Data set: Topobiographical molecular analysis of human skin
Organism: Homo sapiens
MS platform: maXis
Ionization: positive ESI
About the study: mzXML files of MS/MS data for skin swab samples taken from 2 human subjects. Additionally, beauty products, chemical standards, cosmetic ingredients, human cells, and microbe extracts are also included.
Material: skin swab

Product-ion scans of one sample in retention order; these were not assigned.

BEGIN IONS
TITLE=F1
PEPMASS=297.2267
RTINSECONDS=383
105.032 6
105.067 6
109.098 4
121.101 8
122.102 5
135.117 5
141.126 10
151.146 4
169.157 31
170.160 9
177.086 13
183.137 100
184.140 14
233.226 5
239.232 4
251.237 48
252.238 23
257.243 5
261.219 7
278.217 4
279.226 17
280.232 4
END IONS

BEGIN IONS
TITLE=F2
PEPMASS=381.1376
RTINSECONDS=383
105.032 30
111.042 18
123.044 15
153.086 9
177.091 22
179.067 9
191.145 9
195.066 9
257.069 19
259.079 9
260.151 9
273.133 9
275.079 37
293.093 12
299.092 13
341.123 12
353.201 11
363.312 11
378.226 9
379.150 100
379.248 11
379.342 10
END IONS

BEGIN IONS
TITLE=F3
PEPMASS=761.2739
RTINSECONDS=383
109.098 46
177.087 100
178.093 41
185.097 43
203.139 43
213.076 41
217.097 46
225.141 44
275.079 100
316.145 43
366.312 43
379.106 72
380.119 41
381.163 41
401.220 44
417.307 44
425.215 67
561.205 61
569.777 57
590.347 50
694.486 50
741.425 43
END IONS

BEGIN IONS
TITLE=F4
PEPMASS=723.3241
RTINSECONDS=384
101.057 15
105.031 27
111.042 32
129.052 9
177.089 100
178.090 17
183.100 11
201.111 54
273.169 11
365.134 8
377.194 54
378.198 25
379.150 19
401.214 65
402.216 12
529.264 24
530.266 14
577.299 49
578.305 26
595.303 10
601.322 14
705.343 19
END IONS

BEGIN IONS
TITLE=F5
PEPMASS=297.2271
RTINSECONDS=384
123.115 18
135.116 36
136.120 14
149.133 14
151.148 16
153.090 14
153.126 63
159.114 18
161.094 30
162.098 16
163.110 14
169.158 26
177.091 27
183.137 67
184.140 18
233.223 41
243.207 26
251.235 57
257.248 36
261.220 26
279.228 100
280.234 25
END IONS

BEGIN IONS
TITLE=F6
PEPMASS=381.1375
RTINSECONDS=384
105.032 7
131.068 7
170.997 9
181.033 8
185.016 8
201.110 12
213.105 7
221.031 7
243.101 9
254.139 18
264.074 8
288.143 7
297.286 7
317.139 12
325.016 7
339.150 9
345.174 8
363.306 21
364.309 8
379.151 100
379.237 17
379.333 9
END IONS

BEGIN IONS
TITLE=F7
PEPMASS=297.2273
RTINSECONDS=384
95.085 18
121.101 23
123.116 12
135.115 28
137.096 9
137.131 16
153.085 10
153.126 84
154.127 13
161.094 26
163.146 11
167.104 9
177.088 32
181.123 11
181.157 13
233.223 22
251.235 37
257.244 16
261.219 36
279.230 100
280.233 16
297.223 9
END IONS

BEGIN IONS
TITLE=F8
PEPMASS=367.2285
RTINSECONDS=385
149.030 3
244.100 4
255.122 4
324.321 7
327.201 4
353.234 4
365.135 100
END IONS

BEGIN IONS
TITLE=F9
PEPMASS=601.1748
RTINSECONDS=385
94.110 19
115.052 16
116.054 16
127.113 16
149.059 16
153.066 16
163.071 27
192.007 17
211.139 25
233.042 17
251.050 44
291.074 100
292.080 25
307.192 16
349.119 36
363.217 16
365.135 64
366.137 36
367.241 23
476.755 20
491.757 16
599.159 20
END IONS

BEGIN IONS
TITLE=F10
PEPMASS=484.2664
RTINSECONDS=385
105.032 25
106.036 3
123.042 3
145.121 3
155.069 5
163.131 3
177.090 100
178.093 16
217.103 5
255.157 3
273.167 4
345.223 13
346.228 4
349.164 23
350.168 5
467.266 4
468.266 3
END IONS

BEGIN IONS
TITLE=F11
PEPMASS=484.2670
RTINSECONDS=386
105.032 7
145.121 3
163.131 3
177.090 100
178.093 11
345.223 8
349.163 14
467.261 4
END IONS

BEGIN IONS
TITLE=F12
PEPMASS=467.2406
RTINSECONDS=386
105.031 32
123.043 7
127.077 4
145.122 4
163.131 11
177.090 100
178.093 12
183.101 7
212.048 7
217.108 6
252.162 4
255.155 14
345.225 13
349.161 27
350.165 6
362.227 4
365.232 4
385.291 35
386.293 11
403.168 8
405.162 6
420.196 5
END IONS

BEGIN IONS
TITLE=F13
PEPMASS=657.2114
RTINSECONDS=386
105.033 100
123.042 49
124.043 10
163.074 11
177.090 91
178.091 15
199.152 10
203.136 16
220.166 10
243.151 10
281.169 13
339.224 12
340.068 10
345.208 16
355.259 10
377.193 11
379.203 16
395.877 11
399.169 11
417.192 12
469.335 11
639.415 10
END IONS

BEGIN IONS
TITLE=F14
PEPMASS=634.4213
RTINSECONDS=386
105.031 17
123.043 13
156.990 8
177.089 100
178.092 29
221.082 8
256.184 9
265.160 9
307.219 11
319.221 10
337.103 64
337.240 13
338.108 10
339.153 14
342.297 8
377.191 59
378.194 12
472.363 15
491.284 15
560.334 8
617.436 11
618.423 12
END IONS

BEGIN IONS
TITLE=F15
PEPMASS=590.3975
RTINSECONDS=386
121.059 14
131.070 15
133.083 23
161.135 11
172.122 8
179.016 9
193.033 10
209.114 8
211.139 10
265.178 8
284.111 8
293.214 10
318.255 8
337.112 8
421.219 8
427.272 11
442.713 9
447.264 18
530.367 9
534.248 9
573.397 100
574.401 27
END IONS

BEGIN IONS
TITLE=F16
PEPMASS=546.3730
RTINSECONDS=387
117.069 15
125.097 10
135.077 10
177.116 13
211.130 17
221.138 16
222.147 11
225.111 10
233.077 21
247.204 14
291.232 16
321.235 10
335.255 19
337.102 38
365.138 14
403.233 50
489.282 12
493.367 12
507.376 16
511.367 11
529.374 100
530.376 47
END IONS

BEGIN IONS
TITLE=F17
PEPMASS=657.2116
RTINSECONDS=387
105.032 100
123.042 47
157.099 28
163.076 44
177.088 47
210.052 29
247.135 32
261.111 38
281.056 28
293.217 32
311.173 32
315.230 28
337.105 39
346.167 29
350.199 32
365.129 48
366.144 42
386.128 27
395.134 31
459.263 44
640.426 28
654.398 28
END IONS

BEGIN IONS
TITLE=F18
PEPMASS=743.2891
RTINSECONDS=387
177.089 35
178.092 38
227.126 54
260.934 36
269.198 35
365.125 51
365.186 34
368.153 46
399.202 54
418.905 35
423.188 42
434.220 39
435.344 34
447.798 34
481.356 100
565.452 36
592.779 35
599.296 54
663.841 34
691.456 36
729.542 39
741.405 39
END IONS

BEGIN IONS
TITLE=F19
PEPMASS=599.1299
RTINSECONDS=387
105.032 48
133.084 14
149.058 43
150.063 14
163.075 100
164.076 26
165.085 13
193.085 19
194.090 13
222.119 11
227.120 19
251.045 27
291.076 43
301.142 17
321.111 12
341.101 18
342.103 21
349.115 23
365.137 26
369.139 12
505.286 13
596.376 13
END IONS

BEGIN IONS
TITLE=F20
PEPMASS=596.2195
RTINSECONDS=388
105.033 15
106.033 5
149.058 55
150.064 11
163.073 100
164.077 6
177.088 6
193.084 28
194.088 15
221.117 10
251.036 6
279.166 7
279.228 7
301.143 7
341.099 44
342.105 10
369.127 9
377.191 6
389.287 4
399.138 12
401.076 4
561.370 5
END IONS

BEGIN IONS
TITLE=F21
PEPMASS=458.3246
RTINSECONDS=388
93.035 13
93.069 11
101.058 18
121.065 11
165.091 14
201.109 49
202.109 15
227.129 15
273.215 11
291.236 19
297.224 16
313.236 66
314.238 18
315.177 100
316.184 15
363.303 14
400.340 11
441.321 78
442.321 31
443.334 11
455.278 20
456.278 26
END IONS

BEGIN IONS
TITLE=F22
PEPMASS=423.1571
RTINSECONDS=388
105.032 53
116.052 24
123.119 22
133.042 23
155.071 24
170.969 20
171.031 22
172.107 19
175.083 23
177.091 100
178.094 34
179.100 33
188.145 21
296.135 23
301.141 20
301.196 27
310.196 19
335.249 22
371.209 19
407.341 20
420.279 50
421.293 19
END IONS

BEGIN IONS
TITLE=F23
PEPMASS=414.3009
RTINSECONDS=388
91.053 9
103.050 7
119.086 8
121.062 8
127.147 8
133.083 7
142.073 7
163.074 38
165.089 16
177.087 17
202.112 8
209.115 15
246.043 7
260.187 7
271.154 100
272.155 19
273.154 9
317.663 8
326.157 8
397.289 25
398.300 17
412.274 7
END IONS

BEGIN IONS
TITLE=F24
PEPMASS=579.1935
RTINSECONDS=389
105.033 53
128.153 9
144.151 12
149.057 55
150.063 20
163.073 100
164.073 22
193.085 44
224.980 9
257.047 10
262.108 15
279.129 9
305.208 10
341.102 10
365.136 16
399.148 12
400.144 12
419.267 9
525.244 15
572.352 10
576.418 10
577.328 11
END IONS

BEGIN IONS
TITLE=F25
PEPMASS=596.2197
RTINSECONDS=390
105.032 46
106.035 7
149.021 6
149.059 100
150.062 18
163.074 98
164.078 23
193.084 52
194.089 5
221.119 22
222.119 7
293.166 6
301.139 5
325.234 7
341.100 62
342.103 20
369.130 27
370.133 7
377.191 5
399.140 13
413.183 5
561.361 5
END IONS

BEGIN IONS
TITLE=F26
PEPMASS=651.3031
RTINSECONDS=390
129.066 7
153.098 7
164.073 7
177.088 9
177.111 12
184.067 7
210.112 7
253.220 8
259.053 8
325.232 15
335.217 7
337.102 100
338.106 30
344.829 7
363.236 7
365.133 8
369.154 11
413.207 9
631.356 9
647.380 10
648.385 12
649.434 10
END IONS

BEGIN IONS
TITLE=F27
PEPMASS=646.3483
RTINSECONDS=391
111.044 12
121.100 8
129.050 8
145.050 8
149.058 12
177.109 9
179.106 12
185.133 10
215.125 24
216.130 10
261.148 10
337.104 36
341.207 10
353.175 10
365.133 14
409.291 8
415.234 12
544.279 11
547.332 10
629.353 100
630.352 38
631.355 10
END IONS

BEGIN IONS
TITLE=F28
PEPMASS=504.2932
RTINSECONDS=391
103.054 8
117.071 11
133.084 11
163.079 15
177.109 8
240.110 11
248.826 9
267.121 9
267.212 9
292.238 9
309.188 12
359.209 11
385.768 10
407.175 10
407.335 100
408.336 12
424.361 49
425.363 18
485.069 10
485.346 18
489.374 9
501.284 10
END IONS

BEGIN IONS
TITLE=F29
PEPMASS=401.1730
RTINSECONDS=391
105.033 19
106.034 20
139.111 25
149.057 17
163.075 22
200.084 21
207.169 19
213.111 17
224.143 20
245.090 16
250.904 17
251.036 21
283.150 24
287.119 19
289.278 20
329.201 17
333.250 17
341.212 18
359.182 18
398.284 19
399.151 17
399.307 100
END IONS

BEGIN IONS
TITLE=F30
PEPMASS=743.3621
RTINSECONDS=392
109.102 7
111.113 7
125.095 14
143.103 7
167.110 7
171.096 10
262.105 8
313.278 10
381.260 9
401.189 22
402.195 10
403.249 9
427.153 11
428.148 8
483.365 100
484.368 60
485.372 20
486.372 8
487.169 8
491.259 7
725.397 8
729.532 10
END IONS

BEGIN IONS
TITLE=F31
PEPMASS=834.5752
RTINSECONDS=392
105.068 26
141.069 27
195.114 31
205.099 26
243.083 26
245.111 27
319.221 27
338.120 26
366.125 26
428.158 35
471.435 31
492.577 35
517.393 27
541.274 26
569.264 28
625.331 34
627.207 27
687.905 27
817.594 100
830.925 28
831.367 36
832.385 32
END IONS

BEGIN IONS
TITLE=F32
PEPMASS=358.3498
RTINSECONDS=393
101.057 3
105.032 30
106.034 5
118.838 3
129.054 7
145.062 3
147.062 3
163.073 100
164.078 9
201.109 7
215.126 4
255.190 7
271.273 3
273.123 3
310.340 3
322.244 3
322.352 5
340.354 16
341.269 6
341.358 4
END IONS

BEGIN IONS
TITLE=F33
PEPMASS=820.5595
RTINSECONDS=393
124.083 38
129.066 30
141.163 34
177.109 32
193.099 34
201.110 33
222.144 30
239.144 30
256.060 34
261.937 33
265.029 33
316.279 33
358.365 30
496.011 36
505.345 33
544.257 30
557.209 32
674.838 34
800.536 32
803.578 100
817.577 62
818.598 37
END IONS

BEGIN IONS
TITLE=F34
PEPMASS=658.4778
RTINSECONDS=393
133.086 28
163.074 37
221.131 38
309.177 39
337.100 62
338.109 54
341.266 31
343.153 40
358.372 28
365.133 46
377.197 46
378.200 30
381.255 51
459.270 32
482.383 55
639.431 33
640.441 29
641.486 100
642.486 55
643.477 34
656.381 31
656.498 37
END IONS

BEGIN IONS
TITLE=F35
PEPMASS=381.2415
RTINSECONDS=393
109.106 51
119.085 38
133.085 100
171.135 46
175.111 39
177.091 43
196.128 38
202.966 41
207.073 38
210.101 43
211.058 41
226.998 49
250.088 54
299.164 39
333.660 39
351.667 39
360.706 38
363.312 100
364.321 61
370.242 39
378.307 38
379.245 49
END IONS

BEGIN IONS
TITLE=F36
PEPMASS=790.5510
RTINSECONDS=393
125.132 20
131.109 22
134.088 20
143.105 19
176.102 28
177.109 20
189.130 22
239.153 22
264.262 19
265.165 44
309.191 24
365.129 20
435.310 19
447.280 22
471.231 25
562.194 22
577.304 37
627.904 22
634.833 21
725.474 20
773.559 100
774.568 50
END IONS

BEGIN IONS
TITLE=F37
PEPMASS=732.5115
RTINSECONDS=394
133.086 33
234.131 22
241.078 23
257.251 24
311.191 24
351.253 27
365.130 42
389.244 50
397.231 28
415.226 24
421.233 24
492.577 26
535.415 23
539.360 33
547.332 31
550.788 24
552.922 26
556.279 22
715.514 100
716.521 64
729.535 28
730.523 49
END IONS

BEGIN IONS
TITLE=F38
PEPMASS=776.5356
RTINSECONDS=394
107.045 55
129.058 69
133.086 90
177.112 55
187.096 57
209.113 57
229.054 52
258.253 55
266.121 60
309.184 55
344.216 57
377.198 57
427.164 60
449.300 60
507.254 55
576.253 57
583.353 57
593.422 55
595.361 62
709.853 57
759.542 100
763.392 62
END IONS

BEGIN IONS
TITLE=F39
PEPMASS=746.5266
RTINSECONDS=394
97.097 18
145.100 25
177.109 27
221.138 42
227.234 25
271.259 33
309.190 25
401.227 18
405.240 21
431.246 18
435.236 23
449.208 19
508.913 19
526.386 25
547.333 24
557.330 20
666.486 18
713.470 19
729.538 100
730.525 37
731.537 24
743.458 20
END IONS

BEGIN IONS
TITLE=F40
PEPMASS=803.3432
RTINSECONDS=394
99.045 39
107.086 35
109.066 39
112.041 36
177.088 100
185.113 35
255.160 61
297.169 38
351.223 36
462.164 38
464.133 38
466.238 59
478.323 36
481.236 47
510.250 35
515.355 35
545.225 88
577.298 39
599.287 48
671.376 35
681.332 44
697.864 35
END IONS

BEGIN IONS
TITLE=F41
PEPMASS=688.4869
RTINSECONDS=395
105.034 16
133.086 30
149.059 11
177.109 30
221.138 18
227.136 11
227.231 12
257.241 13
265.157 14
301.272 13
316.297 12
353.210 15
365.136 26
371.226 17
475.287 11
503.299 17
504.314 15
671.496 100
672.500 38
673.493 12
685.504 29
686.510 12
END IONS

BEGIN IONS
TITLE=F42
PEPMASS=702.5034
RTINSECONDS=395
105.032 27
133.084 20
163.073 37
177.112 13
227.128 14
271.258 20
288.963 13
310.192 28
315.117 15
315.287 29
343.153 22
365.132 41
382.248 13
389.047 13
389.239 21
390.246 25
397.239 15
493.252 13
598.460 13
685.509 100
686.516 64
687.506 20
END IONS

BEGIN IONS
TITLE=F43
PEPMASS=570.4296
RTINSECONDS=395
99.116 16
133.086 28
161.094 17
167.004 16
177.110 18
201.050 16
221.133 55
259.152 18
283.200 20
315.288 17
353.185 16
371.225 42
372.226 18
426.729 15
476.338 17
535.452 18
538.337 25
538.839 27
544.498 16
551.413 18
553.430 100
554.437 22
END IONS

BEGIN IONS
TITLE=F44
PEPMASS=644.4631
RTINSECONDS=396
101.061 26
105.030 29
111.042 26
133.086 30
149.057 26
177.091 89
177.110 29
221.134 37
257.244 30
301.163 56
302.166 50
337.111 40
365.135 41
366.139 26
377.198 26
378.195 37
429.374 41
459.281 26
627.468 100
628.462 70
641.331 37
641.482 35
END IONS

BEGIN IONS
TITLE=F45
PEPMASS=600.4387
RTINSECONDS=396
133.086 22
169.193 9
173.146 8
175.093 7
177.111 21
221.134 16
257.246 25
265.162 7
301.270 22
309.190 8
353.218 9
365.131 11
371.233 11
397.243 7
415.255 11
416.262 8
517.368 15
518.378 14
583.438 100
584.442 30
597.451 8
598.470 16
END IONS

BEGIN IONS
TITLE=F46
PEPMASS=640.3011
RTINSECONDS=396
101.058 11
105.032 26
111.041 17
117.095 8
123.040 11
177.089 100
178.092 10
185.143 8
301.162 55
302.167 24
315.289 9
365.136 17
377.193 69
378.196 22
401.219 11
429.372 13
501.271 22
524.255 14
557.445 9
561.394 27
577.304 12
623.308 8
END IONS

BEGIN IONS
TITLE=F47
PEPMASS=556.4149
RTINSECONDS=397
111.042 14
133.085 17
177.111 24
201.113 14
221.137 9
225.041 8
257.245 15
265.162 11
273.167 11
301.272 10
327.205 7
328.187 22
371.227 23
372.227 8
401.214 10
428.235 8
448.237 10
473.272 7
495.390 12
539.414 100
540.420 30
541.419 14
END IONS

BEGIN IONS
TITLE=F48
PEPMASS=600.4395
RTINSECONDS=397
133.085 22
134.088 24
161.116 16
169.190 15
177.112 23
221.135 40
252.168 15
257.246 25
283.182 17
301.268 16
309.189 17
365.139 31
412.280 15
415.247 25
416.261 14
509.400 18
517.369 15
583.441 100
584.444 48
585.443 24
593.912 19
597.450 16
END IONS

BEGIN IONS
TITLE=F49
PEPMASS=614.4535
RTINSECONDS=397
133.085 18
141.113 11
177.092 14
177.114 23
179.093 12
223.108 12
231.191 23
265.163 17
271.258 13
283.170 15
315.293 17
326.322 12
327.194 11
337.103 14
353.207 17
371.225 13
381.255 11
415.253 23
583.358 11
597.455 100
598.460 60
611.417 13
END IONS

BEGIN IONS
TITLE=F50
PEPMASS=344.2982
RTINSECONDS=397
105.033 39
106.035 9
106.084 30
107.091 8
121.098 6
138.093 6
159.127 6
163.074 100
164.080 18
165.129 6
210.934 7
211.131 7
220.104 7
229.181 6
238.228 7
241.211 7
283.257 19
323.684 9
326.304 7
329.086 6
342.264 8
342.312 7
END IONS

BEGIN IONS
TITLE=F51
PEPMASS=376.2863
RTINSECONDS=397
101.060 9
105.032 5
111.043 11
129.054 52
130.057 6
141.162 11
147.062 11
149.059 7
195.120 10
201.111 100
202.067 5
202.115 11
215.126 22
219.116 7
227.237 4
269.210 48
270.213 7
341.268 87
342.270 25
359.210 5
359.274 23
360.284 7
END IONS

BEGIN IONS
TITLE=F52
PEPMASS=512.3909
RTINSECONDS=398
117.090 6
133.084 11
134.086 7
169.191 5
177.111 15
213.221 6
221.136 9
257.245 11
283.172 4
301.269 8
302.277 4
309.188 5
327.200 21
407.338 4
414.765 3
451.361 5
495.386 100
496.387 30
497.395 9
509.403 4
END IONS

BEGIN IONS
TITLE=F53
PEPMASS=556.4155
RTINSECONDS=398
111.044 13
129.050 16
133.087 27
178.118 12
201.113 30
213.221 14
221.135 21
273.168 45
327.202 13
328.184 30
328.694 23
365.126 14
371.225 23
372.224 15
401.214 16
448.239 16
448.734 20
473.274 15
512.255 30
539.412 100
540.422 36
553.327 19
END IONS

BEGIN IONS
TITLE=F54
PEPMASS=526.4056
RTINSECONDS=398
113.132 4
133.084 6
141.163 3
177.110 12
211.168 4
221.137 8
227.128 4
241.165 3
265.168 6
272.263 3
283.177 8
293.203 4
315.289 10
316.291 5
327.198 40
328.201 5
360.320 3
466.380 6
507.373 4
509.403 100
510.405 44
511.411 6
END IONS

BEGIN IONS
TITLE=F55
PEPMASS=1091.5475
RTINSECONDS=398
111.042 42
129.053 26
183.100 18
201.111 100
202.114 23
245.136 17
255.155 27
273.168 49
274.171 22
401.215 29
402.221 13
473.269 34
474.279 22
601.318 24
673.379 45
674.395 14
801.429 13
873.481 37
1001.539 48
1073.584 35
1074.584 32
1075.593 17
END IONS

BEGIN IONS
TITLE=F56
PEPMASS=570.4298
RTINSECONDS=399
133.085 18
177.092 13
177.112 25
221.137 15
235.142 9
267.176 17
271.259 13
327.191 9
353.212 9
371.225 47
372.232 24
381.260 14
448.736 9
449.743 9
481.306 9
509.391 9
553.428 100
554.431 51
555.441 11
556.420 10
568.288 13
568.443 9
END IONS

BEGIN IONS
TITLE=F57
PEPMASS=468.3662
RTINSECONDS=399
113.132 3
133.084 26
169.196 4
177.109 17
195.122 3
213.219 5
221.136 7
239.147 3
257.246 15
283.173 31
284.177 5
301.272 11
362.222 4
407.337 6
451.361 100
452.363 21
453.366 4
END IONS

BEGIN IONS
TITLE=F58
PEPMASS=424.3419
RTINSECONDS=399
133.085 37
134.086 3
169.194 5
177.112 11
213.218 7
221.137 6
239.148 37
240.151 8
257.245 11
258.250 4
301.267 9
363.309 3
407.334 100
408.338 25
409.340 5
END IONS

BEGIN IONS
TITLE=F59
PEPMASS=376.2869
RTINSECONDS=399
101.057 10
111.043 22
129.053 65
141.162 18
147.061 9
183.099 9
195.119 12
201.111 63
202.112 15
215.126 33
216.127 8
219.123 6
233.133 8
255.193 33
256.194 7
269.208 40
270.211 10
308.171 8
341.267 100
342.269 9
359.277 30
363.313 8
END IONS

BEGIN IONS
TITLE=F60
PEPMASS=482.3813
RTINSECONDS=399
127.143 5
133.084 12
155.100 3
177.108 12
199.121 4
221.130 3
227.239 5
239.143 3
265.164 5
271.259 5
283.173 48
284.176 4
315.288 8
316.295 3
346.000 3
377.326 5
421.351 4
450.274 5
464.313 4
465.377 100
466.378 25
467.380 10
END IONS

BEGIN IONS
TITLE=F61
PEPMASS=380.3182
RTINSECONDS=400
113.131 3
133.084 19
134.086 3
151.097 5
169.193 4
177.108 13
195.120 68
196.124 6
202.113 3
213.219 6
214.218 3
257.246 9
258.249 3
270.212 4
271.215 3
343.276 4
363.308 100
364.310 33
378.261 3
END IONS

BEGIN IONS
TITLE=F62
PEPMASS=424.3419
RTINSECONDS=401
105.033 13
128.085 10
133.086 25
135.101 9
169.193 27
177.089 43
178.091 13
201.113 14
239.148 81
240.154 13
253.122 10
257.245 19
273.164 27
303.287 10
318.192 17
318.691 10
321.241 10
328.122 10
365.171 10
377.195 11
407.334 100
408.337 34
END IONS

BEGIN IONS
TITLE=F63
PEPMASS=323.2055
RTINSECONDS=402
105.068 13
115.051 6
116.062 3
117.069 4
118.077 7
131.087 5
146.073 6
146.093 4
161.094 100
162.098 17
205.121 73
206.123 9
285.272 4
END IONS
